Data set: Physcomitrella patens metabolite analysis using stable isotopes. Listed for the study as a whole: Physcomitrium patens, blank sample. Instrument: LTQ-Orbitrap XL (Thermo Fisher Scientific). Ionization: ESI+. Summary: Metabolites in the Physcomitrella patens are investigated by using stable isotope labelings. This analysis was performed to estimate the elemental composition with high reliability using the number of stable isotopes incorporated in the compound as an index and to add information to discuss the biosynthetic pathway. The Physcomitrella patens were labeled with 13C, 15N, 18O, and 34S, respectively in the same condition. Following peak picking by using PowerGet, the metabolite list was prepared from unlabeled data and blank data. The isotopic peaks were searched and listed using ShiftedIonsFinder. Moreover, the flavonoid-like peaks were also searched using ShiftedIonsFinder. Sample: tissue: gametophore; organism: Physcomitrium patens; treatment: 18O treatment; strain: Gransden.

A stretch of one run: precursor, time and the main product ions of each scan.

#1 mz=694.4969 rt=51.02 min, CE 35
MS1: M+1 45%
m/z (Th);Abundance (%)
607.3679;5
663.2424;100

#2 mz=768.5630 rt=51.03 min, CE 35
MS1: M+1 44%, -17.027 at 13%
m/z (Th);Abundance (%)
337.1921;13
338.1674;5
425.0485;5
465.2660;7
466.9551;7
487.5192;8
489.5717;4
492.2734;5
527.5304;5
531.4525;5
539.7001;12
556.2288;5
571.3298;20
579.3613;7
589.4538;100
656.5867;14
683.3361;9
687.4025;9
709.3533;12
719.6018;10
733.1158;12
750.5252;6

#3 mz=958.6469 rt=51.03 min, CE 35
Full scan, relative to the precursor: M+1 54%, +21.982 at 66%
m/z (Th);Abundance (%)
313.1107;95
356.8918;28
467.4624;31
617.3975;41
625.3680;32
630.6843;29
642.6508;26
660.4371;46
662.6877;34
671.0887;62
677.7296;44
719.6534;77
748.4074;23
764.7656;86
811.4958;100
839.3702;24
846.5179;33
869.0118;41
870.5320;52
899.7153;33
939.8210;73
940.9571;30

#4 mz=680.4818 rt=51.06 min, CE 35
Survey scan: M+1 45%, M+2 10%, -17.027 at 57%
m/z (Th);Abundance (%)
663.2377;100

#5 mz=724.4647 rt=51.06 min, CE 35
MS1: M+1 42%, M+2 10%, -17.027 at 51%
m/z (Th);Abundance (%)
451.2232;22
492.9923;20
509.2891;22
537.3513;17
551.1389;34
552.6771;17
566.5900;31
579.8730;25
608.0915;30
611.3943;29
647.4974;31
657.2474;17
663.3360;55
664.9979;27
680.4614;20
688.5261;67
692.5270;31
693.2408;20
695.3520;20
705.4794;100
706.4370;87
707.2374;40

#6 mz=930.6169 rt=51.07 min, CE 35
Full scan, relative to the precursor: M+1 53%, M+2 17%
m/z (Th);Abundance (%)
281.9525;21
309.2549;13
381.9081;16
465.4135;13
515.5309;12
546.1434;20
589.4191;100
602.1794;13
673.6512;21
730.5602;16
760.8565;12
770.7776;16
772.5081;15
843.8493;21
855.4896;41
856.4580;16
868.5756;13
872.8290;21
894.7125;33
898.5701;27
911.6617;14
913.3908;27

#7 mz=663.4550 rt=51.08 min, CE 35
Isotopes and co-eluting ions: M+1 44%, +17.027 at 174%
m/z (Th);Abundance (%)
551.1473;39
607.2476;100

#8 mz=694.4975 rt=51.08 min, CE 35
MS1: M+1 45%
m/z (Th);Abundance (%)
607.2836;6
663.3234;100

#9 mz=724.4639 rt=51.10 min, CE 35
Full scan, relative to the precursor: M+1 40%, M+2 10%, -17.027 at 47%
m/z (Th);Abundance (%)
527.2986;24
543.8505;9
545.0244;77
595.1367;4
595.7444;5
663.3437;4
688.5269;7
689.2571;17
704.3806;5
705.4691;21
706.7029;100
707.5793;5

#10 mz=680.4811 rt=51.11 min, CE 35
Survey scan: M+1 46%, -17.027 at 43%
m/z (Th);Abundance (%)
301.1205;4
341.3480;4
424.3750;8
426.8121;4
471.0927;8
507.5385;5
593.2015;10
617.6647;7
627.8367;6
629.4958;6
630.9649;5
634.0546;10
645.5408;7
649.3124;42
661.5397;11
662.4506;34
663.3454;100

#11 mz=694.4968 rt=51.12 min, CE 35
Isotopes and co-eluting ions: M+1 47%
m/z (Th);Abundance (%)
607.2719;5
663.2261;100

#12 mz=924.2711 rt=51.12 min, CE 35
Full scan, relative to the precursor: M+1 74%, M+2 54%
m/z (Th);Abundance (%)
325.2054;9
341.1801;42
355.0112;66
370.9574;13
390.0303;9
428.9572;100
444.7794;30
567.4417;13
611.5723;11
627.6793;9
668.9916;11
686.2869;11
755.7501;9
795.5667;9
810.8307;9
813.0974;13
845.5550;8
862.7527;8
887.7501;31
888.4385;15
904.8401;12
905.8033;24

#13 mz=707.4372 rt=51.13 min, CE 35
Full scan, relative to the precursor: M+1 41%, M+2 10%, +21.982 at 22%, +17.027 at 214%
m/z (Th);Abundance (%)
238.2507;12
313.2821;14
411.4946;11
425.1678;11
432.1627;12
525.3876;20
527.3925;27
535.3707;12
545.3405;11
583.5743;11
595.4536;100
613.5942;10
648.5058;10
651.3292;10
657.2468;10
661.7787;12
663.8875;31
671.2408;30
687.2603;9
688.5565;84
689.3461;55
691.0266;17

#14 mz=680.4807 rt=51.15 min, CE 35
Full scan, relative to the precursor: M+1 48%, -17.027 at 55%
m/z (Th);Abundance (%)
663.2437;100

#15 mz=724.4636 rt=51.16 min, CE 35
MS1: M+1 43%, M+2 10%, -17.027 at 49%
m/z (Th);Abundance (%)
330.1945;15
333.2833;14
434.1807;12
467.2982;20
470.1120;12
485.1045;11
541.9080;13
581.3702;13
612.5333;17
618.0097;11
625.4438;15
661.5303;13
663.1736;26
664.3041;12
669.6545;13
671.3466;12
674.2980;12
675.2075;17
692.6712;23
705.4670;62
706.4970;100
707.2686;29

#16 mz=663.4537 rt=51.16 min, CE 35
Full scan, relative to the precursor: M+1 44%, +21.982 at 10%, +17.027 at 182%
m/z (Th);Abundance (%)
495.2586;4
551.1687;41
607.2184;100

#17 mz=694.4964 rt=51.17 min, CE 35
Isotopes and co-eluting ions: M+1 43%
m/z (Th);Abundance (%)
607.3296;5
663.2651;100

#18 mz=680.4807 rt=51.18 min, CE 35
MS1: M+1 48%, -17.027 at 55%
m/z (Th);Abundance (%)
217.2001;10
335.0400;11
341.3162;9
405.2883;26
429.4858;13
430.4975;12
433.1703;9
551.4385;11
589.7974;29
613.4224;10
614.4036;13
621.7767;15
631.6602;13
639.8674;11
644.4489;10
645.1667;13
649.1586;48
649.9568;26
650.6270;15
662.5719;31
663.2382;60
664.3342;100

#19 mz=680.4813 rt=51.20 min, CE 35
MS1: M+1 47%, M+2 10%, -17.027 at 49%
m/z (Th);Abundance (%)
663.2687;100

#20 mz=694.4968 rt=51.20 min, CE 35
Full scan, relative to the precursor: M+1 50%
m/z (Th);Abundance (%)
607.2415;5
663.3087;100

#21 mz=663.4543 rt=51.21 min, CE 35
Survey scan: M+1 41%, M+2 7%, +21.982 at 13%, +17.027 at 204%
m/z (Th);Abundance (%)
551.2050;40
607.2537;100

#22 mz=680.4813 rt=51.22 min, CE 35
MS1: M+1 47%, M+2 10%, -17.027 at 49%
m/z (Th);Abundance (%)
299.0879;27
309.3041;6
313.0925;7
336.2778;6
370.9354;16
409.2517;7
429.4962;10
443.4501;12
457.2123;7
546.4600;8
550.3976;6
578.4795;6
593.8499;9
632.2880;7
633.4661;11
642.8997;8
649.2087;17
650.3572;34
660.1360;7
662.6324;10
664.1967;100
666.3558;19

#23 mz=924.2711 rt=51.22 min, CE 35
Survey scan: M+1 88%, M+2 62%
m/z (Th);Abundance (%)
280.7706;15
325.1278;25
326.9742;8
341.2158;26
355.0879;35
371.0403;27
428.9808;100
444.9530;32
513.6992;6
518.2762;8
623.5662;8
650.5372;12
761.1436;8
785.7831;7
812.7790;16
839.0350;7
869.5492;9
870.6805;6
888.2689;95
903.4275;9
905.8172;26
906.7813;11

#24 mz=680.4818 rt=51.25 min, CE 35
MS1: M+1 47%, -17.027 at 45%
m/z (Th);Abundance (%)
663.2697;100

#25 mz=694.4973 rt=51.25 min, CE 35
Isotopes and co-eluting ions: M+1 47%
m/z (Th);Abundance (%)
607.2820;5
663.2675;100

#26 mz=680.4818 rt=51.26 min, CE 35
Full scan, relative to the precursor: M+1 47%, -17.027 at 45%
m/z (Th);Abundance (%)
324.3922;43
333.1360;9
341.2956;14
369.4144;18
389.3641;12
399.9711;12
425.2933;41
450.0586;16
461.8184;11
474.4402;12
475.3083;35
533.1828;22
540.2288;13
594.3968;9
595.3753;11
622.3975;36
645.2265;27
649.2370;43
662.4571;42
663.4984;24
664.3227;100
665.0507;17

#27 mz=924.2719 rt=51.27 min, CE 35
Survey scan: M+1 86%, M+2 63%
m/z (Th);Abundance (%)
281.0973;19
295.1348;7
324.8441;24
341.0405;39
355.0299;37
371.3895;11
428.9797;100
502.8297;12
523.3938;9
543.2505;6
591.3726;7
597.2816;12
610.2187;8
611.4134;14
613.5317;12
642.5975;13
736.6388;8
826.4650;8
887.3688;18
888.4228;74
905.5811;21
906.8514;13

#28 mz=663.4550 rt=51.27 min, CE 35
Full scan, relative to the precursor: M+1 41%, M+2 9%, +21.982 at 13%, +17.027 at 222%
m/z (Th);Abundance (%)
551.2073;41
607.2200;100

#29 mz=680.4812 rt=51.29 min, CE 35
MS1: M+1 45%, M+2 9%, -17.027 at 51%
m/z (Th);Abundance (%)
663.2391;100

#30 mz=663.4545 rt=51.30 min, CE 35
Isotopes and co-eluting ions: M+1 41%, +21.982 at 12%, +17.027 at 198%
m/z (Th);Abundance (%)
551.1597;40
607.1899;100

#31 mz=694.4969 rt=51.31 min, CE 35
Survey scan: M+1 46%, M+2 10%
m/z (Th);Abundance (%)
607.3755;4
663.2403;100

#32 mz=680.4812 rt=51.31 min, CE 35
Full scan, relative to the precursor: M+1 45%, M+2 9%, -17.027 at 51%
m/z (Th);Abundance (%)
307.2018;12
311.3306;11
324.3976;79
333.3287;20
407.1268;11
425.3553;10
437.0375;15
497.1829;12
559.9623;10
598.2131;23
598.9811;11
607.2191;18
620.7036;13
621.4930;12
622.6093;13
631.4840;37
632.4766;28
645.2922;26
649.3281;47
650.3710;32
663.4085;88
664.4535;100

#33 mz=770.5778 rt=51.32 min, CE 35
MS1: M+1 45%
m/z (Th);Abundance (%)
335.0566;58
371.3821;8
382.7047;14
439.6907;17
442.4407;10
452.5457;16
489.2927;19
514.0129;13
554.9713;9
573.4075;63
590.8135;39
591.4617;100
656.5872;10
658.6191;19
685.6304;9
686.4295;8
724.0972;9
734.5298;10
735.6742;8
750.5854;9
752.1806;56
752.9175;25

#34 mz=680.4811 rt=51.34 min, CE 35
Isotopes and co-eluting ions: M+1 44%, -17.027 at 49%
m/z (Th);Abundance (%)
663.2233;100

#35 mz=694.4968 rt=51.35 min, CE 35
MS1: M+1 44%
m/z (Th);Abundance (%)
607.2729;5
663.2355;100

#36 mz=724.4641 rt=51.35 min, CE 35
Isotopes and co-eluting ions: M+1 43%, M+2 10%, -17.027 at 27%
m/z (Th);Abundance (%)
343.2603;18
367.2484;13
383.2285;14
397.3205;25
445.3141;18
467.6691;18
527.3122;18
591.4031;13
594.2960;16
595.2916;26
615.2475;23
656.6514;20
657.2669;14
663.3493;81
665.1725;14
679.4147;25
680.4592;26
689.3877;29
692.1922;18
703.6874;26
705.1675;50
706.3260;100

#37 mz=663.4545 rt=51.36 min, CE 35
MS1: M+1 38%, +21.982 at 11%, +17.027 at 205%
m/z (Th);Abundance (%)
551.1817;39
607.2425;100

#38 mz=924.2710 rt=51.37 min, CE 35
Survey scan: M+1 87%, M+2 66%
m/z (Th);Abundance (%)
265.0457;7
267.1754;17
281.1563;8
324.9825;20
340.9193;10
354.9384;100
371.0325;50
428.8696;61
444.9299;17
471.4548;8
580.6677;5
595.6030;6
613.1707;5
650.1304;8
736.3748;7
823.2110;7
860.3436;5
870.4482;16
874.6313;5
887.9886;28
888.6792;45
905.6306;13

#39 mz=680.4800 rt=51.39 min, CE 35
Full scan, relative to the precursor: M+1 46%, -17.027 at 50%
m/z (Th);Abundance (%)
663.2448;100

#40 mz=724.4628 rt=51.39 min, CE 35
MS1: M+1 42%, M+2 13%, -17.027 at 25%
m/z (Th);Abundance (%)
338.1664;11
396.0398;21
405.1027;18
467.3259;10
577.3002;12
595.3328;29
607.5716;17
623.1345;12
629.8203;20
637.7982;13
639.1299;14
649.5671;15
660.7206;16
663.4264;25
664.2907;16
670.8422;15
679.6321;12
682.0361;14
689.5984;10
692.4667;11
706.1800;100
707.1359;51

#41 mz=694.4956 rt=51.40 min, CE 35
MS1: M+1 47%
m/z (Th);Abundance (%)
607.3071;7
663.2739;100

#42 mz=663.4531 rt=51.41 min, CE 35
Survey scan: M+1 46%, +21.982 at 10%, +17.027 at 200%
m/z (Th);Abundance (%)
551.1600;38
607.2678;100

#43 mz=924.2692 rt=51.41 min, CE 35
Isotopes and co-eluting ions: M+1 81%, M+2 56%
m/z (Th);Abundance (%)
266.9456;15
281.0693;12
324.9691;12
341.0457;46
355.0876;58
370.8477;15
428.9272;100
444.9990;32
502.9670;9
518.7387;10
576.0211;10
576.6521;5
606.6025;12
629.4684;11
667.4797;8
713.2719;6
832.5807;8
849.5699;9
870.2200;10
888.2023;43
904.4296;10
905.4942;50

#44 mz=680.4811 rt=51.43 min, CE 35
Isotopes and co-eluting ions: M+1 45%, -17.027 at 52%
m/z (Th);Abundance (%)
663.2146;100

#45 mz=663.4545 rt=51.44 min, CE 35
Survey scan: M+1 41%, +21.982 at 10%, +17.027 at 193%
m/z (Th);Abundance (%)
551.3051;37
607.2374;100

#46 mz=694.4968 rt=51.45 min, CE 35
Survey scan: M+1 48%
m/z (Th);Abundance (%)
607.4159;4
663.2468;100

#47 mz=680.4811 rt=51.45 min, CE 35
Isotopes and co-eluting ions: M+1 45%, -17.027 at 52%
m/z (Th);Abundance (%)
263.1473;14
306.1173;10
324.1840;28
344.3683;28
347.1826;13
456.4648;18
494.8132;20
498.8468;29
540.2131;18
564.1288;15
569.3111;29
575.0017;11
579.5181;10
606.9589;10
609.4482;15
625.3471;75
631.2762;38
650.4333;21
660.5071;10
663.3903;100
664.4768;81
674.4921;12

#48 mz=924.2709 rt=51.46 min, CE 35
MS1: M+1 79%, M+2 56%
m/z (Th);Abundance (%)
267.0949;9
281.1257;24
325.0128;22
341.1192;31
355.0700;35
357.3154;5
370.9429;13
429.0461;100
444.9250;30
502.8630;6
547.0840;13
632.7191;4
643.1723;4
651.4567;8
698.5394;6
768.6443;5
795.0529;7
834.7040;7
877.3832;6
888.3663;29
904.8862;9
905.9401;5

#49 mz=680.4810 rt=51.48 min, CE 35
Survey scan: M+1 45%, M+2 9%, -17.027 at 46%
m/z (Th);Abundance (%)
663.2598;100

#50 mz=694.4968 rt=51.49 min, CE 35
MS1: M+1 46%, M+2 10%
m/z (Th);Abundance (%)
607.2078;4
663.2595;100

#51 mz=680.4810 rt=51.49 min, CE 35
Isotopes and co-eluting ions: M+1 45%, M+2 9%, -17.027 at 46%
m/z (Th);Abundance (%)
253.1238;14
324.3296;60
343.2209;18
383.3044;16
387.2659;33
389.4146;40
523.2817;14
547.3885;33
556.3009;25
562.1537;17
569.1701;44
593.3275;16
614.5072;33
618.8416;15
625.2856;51
631.6287;25
645.9227;30
649.9794;33
660.9415;23
662.5002;55
663.6644;89
664.3809;100

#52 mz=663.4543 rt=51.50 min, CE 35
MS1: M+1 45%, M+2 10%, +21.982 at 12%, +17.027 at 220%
m/z (Th);Abundance (%)
551.1705;40
607.2186;100

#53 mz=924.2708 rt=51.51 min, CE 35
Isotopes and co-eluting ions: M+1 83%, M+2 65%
m/z (Th);Abundance (%)
267.1266;11
281.1659;9
325.3116;11
340.9710;26
355.0753;46
370.8955;25
429.0411;100
502.7379;9
519.0432;14
568.7649;9
572.3758;5
591.3306;9
614.6716;7
726.9117;5
859.3731;6
887.1896;8
888.3583;51
889.1071;4
905.2250;18
905.9948;14

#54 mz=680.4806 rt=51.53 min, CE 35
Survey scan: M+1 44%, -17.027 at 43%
m/z (Th);Abundance (%)
663.2383;100

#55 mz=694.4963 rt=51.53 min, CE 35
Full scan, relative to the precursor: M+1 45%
m/z (Th);Abundance (%)
607.2047;5
663.2526;100

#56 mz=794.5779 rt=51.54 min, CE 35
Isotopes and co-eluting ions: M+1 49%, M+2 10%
m/z (Th);Abundance (%)
337.4057;5
491.3826;4
493.3800;9
495.3359;5
496.5400;5
497.4025;6
529.3629;5
537.2279;7
559.4982;5
597.4456;11
615.4603;100
752.5095;4
759.3649;6
775.1779;5
776.1557;7

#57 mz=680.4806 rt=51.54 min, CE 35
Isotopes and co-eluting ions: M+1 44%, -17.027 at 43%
m/z (Th);Abundance (%)
233.0537;10
263.2113;11
269.2442;10
313.3152;8
339.9022;7
369.2241;25
389.3060;10
424.0300;22
445.2446;13
498.0249;16
535.4857;8
553.5341;18
561.6379;13
607.4326;10
609.4016;19
617.1588;13
625.2842;60
630.7972;8
645.4258;23
649.6848;22
663.5865;100
664.4941;51

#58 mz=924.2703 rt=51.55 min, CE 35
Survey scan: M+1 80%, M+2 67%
m/z (Th);Abundance (%)
265.1753;7
281.1632;12
325.0988;13
341.1164;25
355.0563;41
371.0560;19
429.0532;100
444.9418;13
503.1552;4
519.2652;8
591.5460;5
614.9484;5
644.6420;9
650.4035;4
737.6006;4
852.6100;7
867.3900;6
870.4169;8
877.6644;7
887.3227;7
888.3683;27
905.6217;16

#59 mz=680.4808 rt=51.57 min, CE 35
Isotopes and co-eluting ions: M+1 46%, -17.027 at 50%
m/z (Th);Abundance (%)
663.2308;100

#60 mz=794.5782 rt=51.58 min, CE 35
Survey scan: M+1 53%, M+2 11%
m/z (Th);Abundance (%)
335.3835;5
491.4417;7
492.3774;7
493.3563;7
495.3878;6
497.3441;6
519.1905;4
521.4308;5
537.5400;8
597.5872;10
604.1047;4
605.3695;5
615.5086;100
663.5177;7
759.3353;7
773.5056;4

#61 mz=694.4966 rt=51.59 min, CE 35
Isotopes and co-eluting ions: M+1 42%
m/z (Th);Abundance (%)
607.3064;5
663.2240;100

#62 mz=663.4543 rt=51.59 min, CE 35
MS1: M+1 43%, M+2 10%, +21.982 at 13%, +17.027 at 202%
m/z (Th);Abundance (%)
495.3118;4
551.2553;38
607.2401;100

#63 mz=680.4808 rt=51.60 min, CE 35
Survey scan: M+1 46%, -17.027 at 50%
m/z (Th);Abundance (%)
223.2712;24
275.2363;18
324.3321;31
328.3756;18
365.1365;35
367.7195;18
385.2717;35
411.1353;23
425.3721;18
478.3815;23
495.3885;29
569.6007;53
623.9946;21
624.9897;81
625.6458;36
631.4830;64
649.3274;100
650.3699;20
661.1200;23
661.7258;20
663.3073;99
664.3740;68
